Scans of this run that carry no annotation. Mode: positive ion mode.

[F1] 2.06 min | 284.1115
84.0809	8
95.0490	9
107.0491	18
119.0491	33
121.0648	10
123.0440	63
135.0678	22
136.0757	49
147.0440	28
148.0757	31
152.0819	10
160.0759	18
165.0547	66
178.0861	19
182.0811	40
184.0756	8
194.0813	8
198.0873	29
220.0960	9
224.0913	15
238.1071	100
248.0905	9

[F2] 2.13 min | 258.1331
70.0653	10
81.0337	10
84.0446	10
84.0810	7
86.0965	23
96.0443	9
97.0284	54
98.0601	8
112.0392	41
126.0551	7
138.0549	7
141.0656	7
143.0577	23
164.1071	18
168.1013	7
182.1179	9
194.1175	6
195.0759	9
210.1120	18
212.1282	71
241.0818	17
258.1317	100

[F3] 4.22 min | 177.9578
86.0602	2
91.0543	41
119.0493	79
132.0807	2
136.9310	4
150.0552	9
154.9419	15
172.9526	100

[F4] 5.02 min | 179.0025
75.9996	10
77.0074	12
89.0073	14
89.9968	22
91.0542	55
92.0577	13
98.0125	48
98.9754	42
99.0021	92
107.0178	15
108.0075	17
111.0021	49
112.9995	27
116.9860	37
119.0492	100
120.0074	45
120.0525	25
122.0048	86
134.0049	25
134.9966	21
143.0103	24
150.9908	8

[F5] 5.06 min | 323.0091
77.0086	19
101.0083	21
119.0190	100
135.0137	19
137.0297	16
143.0190	71
147.0138	47
153.0245	12
159.0142	9
161.0295	57
171.0139	30
177.0244	31
187.0087	18
189.0245	23
191.0033	17
193.0197	9
205.0194	14
233.0143	33
249.0092	15
251.0246	9
261.0089	33
323.0099	18

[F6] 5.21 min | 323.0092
77.0085	15
95.0190	7
101.0083	19
119.0190	100
135.0139	18
137.0294	14
143.0190	65
147.0138	40
153.0243	13
161.0295	50
171.0137	27
177.0244	24
187.0085	15
189.0245	21
191.0031	16
193.0192	9
205.0189	13
233.0143	31
249.0095	16
251.0248	8
261.0086	31
323.0097	18

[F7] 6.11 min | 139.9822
80.9452	12
94.0651	6
98.0601	5
98.9553	4
111.9683	2
112.0757	2
116.9659	100
122.0602	3
139.9821	39

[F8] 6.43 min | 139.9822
80.9452	11
94.0651	7
98.9551	4
111.9682	3
112.0757	2
116.9659	100
122.0602	2
139.9821	37

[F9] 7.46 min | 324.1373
70.0655	19
86.0602	21
91.0543	14
106.0652	82
110.0714	20
114.0373	13
120.0809	10
128.0529	33
130.0652	29
134.0603	12
147.0918	28
151.0867	14
160.0429	39
163.1079	11
174.0585	36
175.0868	30
189.0697	28
195.0879	25
216.0845	10
279.1160	17
307.1107	45
324.1411	100

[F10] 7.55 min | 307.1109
70.0655	14
87.0264	21
91.0543	23
106.0652	40
114.0374	8
116.0706	10
118.0652	8
128.0529	18
132.0809	11
147.0918	57
160.0429	16
164.0530	10
174.0585	11
175.0868	40
189.0694	36
216.0847	13
250.0901	8
261.1056	16
262.0897	13
279.1155	20
289.0993	8
307.1092	100

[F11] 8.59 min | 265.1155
73.0286	8
152.0321	90
176.0676	10
181.0495	100
191.0692	7
205.0497	25
247.0594	55
250.0729	10

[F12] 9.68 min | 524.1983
79.0544	3
87.0264	6
91.0542	2
106.0652	70
114.0373	49
118.0651	4
142.0321	2
146.0601	4
160.0428	100
163.0866	5
173.0710	4
174.0551	4
191.0815	3
192.0479	2
201.0658	5
213.0664	2
251.1178	4
259.0707	3
333.0901	9
336.1342	2
350.1171	2

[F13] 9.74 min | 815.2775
79.0544	4
87.0265	3
106.0652	100
114.0373	11
118.0652	3
128.0529	6
146.0601	4
160.0428	40
163.0867	3
173.0710	5
174.0581	7
189.0696	3
201.0658	8
219.0769	3
259.0705	3
278.1309	3
315.1002	3
324.1348	4
333.0879	8
334.1193	6
466.1649	7
512.1965	5

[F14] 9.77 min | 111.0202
87.0041	11
88.0043	100
89.0018	3
97.0095	57
106.0148	2

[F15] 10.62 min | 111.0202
87.0041	7
88.0043	100
89.0018	3
97.0095	59
106.0148	3

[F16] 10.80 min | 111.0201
87.0041	6
88.0043	100
89.0019	2
97.0096	60
106.0149	3

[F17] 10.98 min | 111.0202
78.9989	2
87.0041	6
88.0043	100
89.0019	3
97.0096	62
106.0148	3

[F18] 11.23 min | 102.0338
70.0129	17
74.9756	5
79.0181	100
85.0285	4
88.0232	51

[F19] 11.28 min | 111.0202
87.0041	5
88.0043	100
89.0018	3
97.0095	60
106.0148	3

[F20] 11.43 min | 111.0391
87.0042	5
88.0043	100
89.0019	3
97.0096	60
106.0148	3

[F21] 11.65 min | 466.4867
70.0654	2
79.0544	2
87.0263	10
91.0542	3
106.0651	43
107.0684	2
114.0372	63
115.0410	3
118.0650	4
142.0322	3
146.0599	3
160.0428	100
161.0463	5
163.0866	4
173.0710	4
201.0658	4
251.1175	2
259.0700	2
333.0898	5

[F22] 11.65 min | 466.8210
70.0654	2
79.0545	2
87.0264	10
91.0542	3
106.0652	45
107.0685	3
114.0372	67
115.0410	3
116.0329	2
118.0651	4
142.0322	2
146.0601	3
160.0428	100
161.0462	7
162.0376	3
163.0865	3
173.0711	4
189.0692	2
191.0816	2
201.0659	4
259.0707	3
333.0903	4

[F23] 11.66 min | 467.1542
79.0545	3
87.0264	10
91.0542	2
106.0652	45
107.0685	4
114.0373	66
115.0409	5
116.0330	3
118.0652	5
142.0322	2
146.0599	3
160.0428	100
161.0463	8
162.0379	5
163.0866	4
173.0710	4
189.0694	2
201.0659	4
213.0658	2
251.1170	2
259.0704	2
333.0903	5

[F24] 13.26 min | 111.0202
87.0041	7
88.0043	100
89.0019	3
93.0700	3
97.0096	64
106.0149	3

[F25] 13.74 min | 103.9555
86.0965	100
87.0442	8
87.0998	13

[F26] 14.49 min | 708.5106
91.0545	2
251.0482	3
307.9204	2
327.0777	71
328.0806	9
383.1412	50
385.1478	3
439.2038	59
440.2088	4
445.2699	3
453.1731	3
495.2663	100
496.2719	9
497.2726	5
551.3290	35
552.3337	4
607.3896	65
609.3943	5
663.4545	40

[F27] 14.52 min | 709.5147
251.0459	4
276.2690	4
316.1104	3
327.0779	56
328.0810	46
383.1394	31
384.1446	33
439.2030	46
440.2069	46
495.2658	40
496.2693	100
497.2711	4
528.6046	3
551.3280	14
552.3330	62
607.3959	20
608.3015	5
608.3947	79
609.3896	5
610.4073	4
663.4521	5
664.4570	73

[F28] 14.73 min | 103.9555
86.0966	49
87.0442	100
96.7932	23

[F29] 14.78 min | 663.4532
117.1027	6
130.0211	5
251.0483	8
327.0776	89
344.6922	6
383.1407	52
439.2031	73
450.4738	7
465.3864	5
495.2661	100
551.3282	96
607.3885	58

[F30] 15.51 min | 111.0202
87.0041	4
88.0043	100
97.0095	66
106.0147	4

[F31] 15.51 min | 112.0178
82.0112	3
88.0043	10
89.0019	100
97.0096	6
98.0072	67
107.0125	3

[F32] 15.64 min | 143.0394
70.0128	7
78.9972	6
79.0181	58
84.9598	5
88.0232	34
97.0076	42
97.0283	2
101.0711	3
102.0130	5
102.9702	2
116.9720	3
118.9674	4
120.0236	100
125.0233	4
138.0341	3

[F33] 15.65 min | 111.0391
79.0180	4
83.0493	3
87.0041	9
88.0043	100
89.0019	3
97.0096	63

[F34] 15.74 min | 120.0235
78.9307	5
78.9972	13
96.9410	3
97.0076	100
102.0131	6
102.0914	23
103.0540	3
114.9517	2
120.0236	96

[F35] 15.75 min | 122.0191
70.0128	16
78.9973	3
79.0180	100
80.9314	5
88.0232	54
97.0076	26
97.0283	3
98.9418	3
99.0032	3
116.9661	3
122.0192	71

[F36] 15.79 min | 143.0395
70.0128	2
78.9972	6
79.0180	14
84.9598	3
88.0232	8
97.0076	44
102.0131	5
120.0236	100
125.0234	2
138.0342	3

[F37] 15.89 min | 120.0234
78.9307	3
78.9972	12
96.9411	3
97.0076	100
102.0130	4
102.0913	13
103.0545	2
120.0236	92

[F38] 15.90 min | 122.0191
70.0128	6
78.9973	5
79.0181	37
80.9315	8
88.0232	21
94.0652	1
97.0076	40
98.9419	6
99.0032	4
104.0086	2
105.0699	1
116.9523	1
116.9662	7
120.0238	3
122.0193	100

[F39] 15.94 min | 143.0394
78.9972	7
79.0180	6
84.9597	4
88.0232	4
97.0076	43
102.0130	5
120.0236	100
125.0233	4
138.0341	2

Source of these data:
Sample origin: Ampelomyces
Instrument: Q Exactive
Extract: methanol-water (1:1)
Time: 1 month
Method: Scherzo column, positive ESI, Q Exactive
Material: fungal Filtrate
Data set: Tomato Endophyte Positive Mode
